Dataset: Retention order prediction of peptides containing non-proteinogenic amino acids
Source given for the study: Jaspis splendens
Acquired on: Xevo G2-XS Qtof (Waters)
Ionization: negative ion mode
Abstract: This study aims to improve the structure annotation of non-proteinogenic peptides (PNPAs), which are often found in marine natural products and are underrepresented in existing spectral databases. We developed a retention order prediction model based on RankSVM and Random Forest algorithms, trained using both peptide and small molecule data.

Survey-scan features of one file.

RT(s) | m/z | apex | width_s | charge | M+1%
657 | 383.715 | 8.2e2 | 1 | - | -
658 | 325.183 | 1.3e3 | 3 | - | -
660 | 144.924 | 1.0e3 | 4 | - | -
660 | 101.933 | 9.4e2 | 12 | - | -
661 | 325.189 | 9.4e2 | 1 | - | -
661 | 115.920 | 1.1e3 | 4 | - | -
661 | 325.182 | 9.3e2 | 1 | - | -
662 | 115.919 | 8.4e2 | 0 | - | -
664 | 115.921 | 1.1e3 | 2 | - | -
664 | 144.925 | 1.1e3 | 3 | - | -
665 | 99.926 | 1.0e3 | 4 | - | -
665 | 201.861 | 8.7e2 | 6 | - | -
666 | 115.918 | 7.6e2 | 1 | - | -
667 | 144.927 | 9.3e2 | 2 | - | -
668 | 115.921 | 9.4e2 | 3 | - | -
669 | 116.929 | 1.6e3 | 5 | 1 | 15
674 | 101.934 | 9.3e2 | 1 | - | -
675 | 115.922 | 1.1e3 | 4 | - | -
676 | 116.932 | 1.2e3 | 1 | - | -
677 | 115.918 | 8.9e2 | 1 | - | -
678 | 201.858 | 9.0e2 | 1 | - | -
678 | 99.926 | 8.4e2 | 6 | - | -
680 | 144.925 | 1.3e3 | 3 | - | -
682 | 201.860 | 7.6e2 | 1 | - | -
683 | 201.857 | 9.9e2 | 1 | - | -
683 | 101.934 | 1.1e3 | 6 | - | -
684 | 184.863 | 8.6e2 | 1 | 1 | 21
684 | 144.924 | 1.4e3 | 8 | - | -
684 | 253.051 | 7.6e2 | 2 | - | -
685 | 184.866 | 7.6e2 | 6 | - | -
685 | 100.934 | 8.9e3 | 113 | - | -
685 | 200.860 | 5.2e3 | 6 | 1 | 23
685 | 99.928 | 1.1e3 | 2 | - | -
685 | 115.921 | 1.5e3 | 18 | - | -
685 | 201.857 | 8.6e2 | 2 | - | -
687 | 99.925 | 1.1e3 | 3 | - | -
689 | 116.928 | 1.8e3 | 10 | - | -
690 | 144.924 | 1.1e3 | 6 | 1 | 17
691 | 201.859 | 9.1e2 | 3 | - | -
692 | 144.927 | 9.6e2 | 1 | - | -
693 | 116.928 | 1.5e3 | 1 | - | -
694 | 201.861 | 1.1e3 | 1 | - | -
695 | 99.926 | 9.8e2 | 4 | - | -
695 | 116.929 | 1.9e3 | 24 | - | -
696 | 144.921 | 9.2e2 | 2 | - | -
698 | 201.858 | 1.1e3 | 3 | - | -
699 | 201.860 | 7.9e2 | 4 | - | -
699 | 144.924 | 1.2e3 | 4 | - | -
701 | 144.919 | 7.7e2 | 2 | - | -
702 | 201.862 | 8.2e2 | 1 | - | -
702 | 101.934 | 9.9e2 | 7 | - | -
705 | 201.862 | 1.1e3 | 3 | - | -
705 | 99.928 | 7.9e2 | 2 | - | -
706 | 116.925 | 1.2e3 | 1 | - | -
706 | 144.930 | 9.4e2 | 1 | - | -
706 | 184.866 | 9.0e2 | 1 | - | -
707 | 99.926 | 1.1e3 | 3 | - | -
707 | 184.863 | 8.2e2 | 5 | - | -
708 | 201.862 | 1.3e3 | 2 | - | -
709 | 116.932 | 1.4e3 | 1 | - | -
711 | 184.866 | 1.1e3 | 3 | - | -
711 | 199.855 | 7.6e2 | 2 | - | -
712 | 201.857 | 8.0e2 | 2 | - | -
713 | 116.925 | 9.6e2 | 1 | - | -
714 | 99.930 | 7.6e2 | 1 | - | -
715 | 184.866 | 7.9e2 | 3 | - | -
716 | 101.934 | 1.0e3 | 1 | - | -
718 | 144.924 | 1.3e3 | 3 | - | -
719 | 144.927 | 8.5e2 | 1 | - | -
720 | 115.923 | 1.2e3 | 1 | - | -
722 | 201.859 | 8.0e2 | 5 | - | -
723 | 325.191 | 9.1e2 | 2 | - | -
725 | 116.931 | 1.3e3 | 2 | - | -
726 | 325.185 | 1.1e3 | 5 | 1 | 27
727 | 99.926 | 8.7e2 | 7 | - | -
727 | 144.924 | 1.3e3 | 11 | - | -
727 | 101.933 | 1.2e3 | 2 | - | -
729 | 115.921 | 1.3e3 | 3 | - | -
730 | 116.928 | 1.6e3 | 5 | - | -
731 | 144.926 | 1.0e3 | 2 | - | -
732 | 116.924 | 7.5e2 | 0 | - | -
733 | 116.928 | 1.6e3 | 14 | - | -
734 | 115.921 | 1.3e3 | 6 | - | -
734 | 144.927 | 9.1e2 | 1 | - | -
735 | 184.862 | 8.6e2 | 1 | - | -
735 | 201.863 | 8.0e2 | 1 | - | -
735 | 144.924 | 1.1e3 | 2 | - | -
736 | 116.924 | 8.3e2 | 2 | - | -
736 | 99.926 | 9.9e2 | 8 | - | -
737 | 201.864 | 7.5e2 | 1 | - | -
740 | 200.855 | 1.8e3 | 1 | - | -
740 | 144.923 | 1.1e3 | 4 | - | -
742 | 99.929 | 8.0e2 | 2 | - | -
742 | 144.927 | 1.1e3 | 4 | - | -
743 | 144.924 | 1.2e3 | 12 | - | -
745 | 325.193 | 9.7e2 | 1 | - | -
745 | 99.927 | 7.9e2 | 1 | - | -
746 | 253.052 | 7.5e2 | 1 | - | -
747 | 325.186 | 1.7e3 | 10 | - | -
747 | 101.933 | 8.1e2 | 2 | - | -
750 | 101.934 | 9.3e2 | 7 | - | -
750 | 116.933 | 8.3e2 | 1 | - | -
751 | 116.928 | 1.5e3 | 8 | - | -
753 | 325.186 | 1.5e3 | 2 | - | -
755 | 99.926 | 9.2e2 | 2 | - | -
756 | 201.859 | 8.3e2 | 4 | - | -
758 | 115.921 | 1.2e3 | 5 | - | -
758 | 325.188 | 1.7e3 | 3 | - | -
759 | 201.855 | 8.0e2 | 1 | - | -
759 | 99.928 | 8.2e2 | 1 | - | -
759 | 101.933 | 9.6e2 | 2 | - | -
760 | 115.922 | 1.3e3 | 4 | - | -
760 | 201.858 | 8.7e2 | 5 | - | -
760 | 116.929 | 1.9e3 | 6 | - | -
761 | 144.924 | 1.3e3 | 2 | - | -
761 | 184.864 | 8.9e2 | 1 | 1 | 15
762 | 101.934 | 1.0e3 | 10 | - | -
763 | 199.852 | 7.8e2 | 1 | - | -
763 | 99.926 | 9.9e2 | 4 | - | -
765 | 201.860 | 9.3e2 | 5 | - | -
765 | 116.929 | 1.8e3 | 8 | - | -
765 | 144.924 | 1.2e3 | 5 | - | -
766 | 115.920 | 1.1e3 | 5 | - | -
766 | 101.934 | 9.8e2 | 2 | - | -
767 | 325.187 | 8.3e3 | 1 | 1 | 20
767 | 339.201 | 2.5e3 | 1 | 1 | 28
767 | 311.167 | 7.9e2 | 1 | - | -
767 | 297.153 | 1.2e3 | 1 | - | -
767 | 311.171 | 9.3e2 | 2 | - | -
767 | 187.942 | 2.1e3 | 1 | 1 | 8
767 | 326.186 | 1.4e3 | 1 | 1 | 36
767 | 231.933 | 1.1e3 | 1 | - | -
767 | 157.932 | 1.0e3 | 1 | - | -
767 | 129.936 | 9.3e2 | 1 | - | -
768 | 146.926 | 7.6e2 | 1 | - | -
768 | 305.865 | 9.0e2 | 1 | - | -
768 | 217.883 | 7.5e2 | 1 | - | -
768 | 102.934 | 1.6e3 | 2 | - | -
768 | 146.923 | 1.0e3 | 1 | - | -
769 | 340.857 | 1.5e3 | 2 | - | -
773 | 102.948 | 1.0e3 | 2 | - | -
773 | 116.928 | 1.1e3 | 4 | - | -
774 | 187.942 | 9.8e2 | 3 | 1 | 22
774 | 102.948 | 7.8e2 | 1 | - | -
775 | 388.039 | 1.5e3 | 1 | - | -
775 | 146.938 | 8.6e2 | 1 | - | -
776 | 100.934 | 1.6e3 | 3 | - | -
776 | 200.858 | 8.4e2 | 0 | - | -
776 | 116.929 | 9.5e3 | 3 | - | -
776 | 117.929 | 1.4e3 | 3 | - | -
777 | 216.850 | 1.4e3 | 1 | - | -
777 | 216.854 | 2.0e3 | 2 | - | -
777 | 272.792 | 1.2e3 | 1 | - | -
783 | 146.941 | 7.9e2 | 1 | - | -
783 | 146.939 | 8.5e2 | 4 | - | -
787 | 102.949 | 7.5e2 | 4 | - | -
787 | 307.856 | 8.8e2 | 1 | - | -
789 | 146.940 | 8.5e2 | 1 | - | -
791 | 145.932 | 7.6e2 | 2 | - | -
793 | 146.941 | 8.6e2 | 1 | - | -
794 | 145.930 | 8.3e2 | 2 | - | -
798 | 145.931 | 9.0e2 | 4 | - | -
801 | 146.939 | 8.8e2 | 2 | - | -
805 | 145.931 | 7.6e2 | 3 | - | -
806 | 146.939 | 8.3e2 | 2 | - | -
808 | 146.938 | 8.1e2 | 2 | - | -
808 | 145.934 | 7.6e2 | 1 | - | -
809 | 145.930 | 7.8e2 | 4 | - | -
816 | 146.937 | 8.9e2 | 1 | - | -
817 | 146.942 | 7.6e2 | 1 | - | -
821 | 146.939 | 9.0e2 | 6 | - | -
828 | 146.939 | 8.7e2 | 10 | 1 | 11
830 | 146.941 | 9.5e2 | 1 | 1 | 11
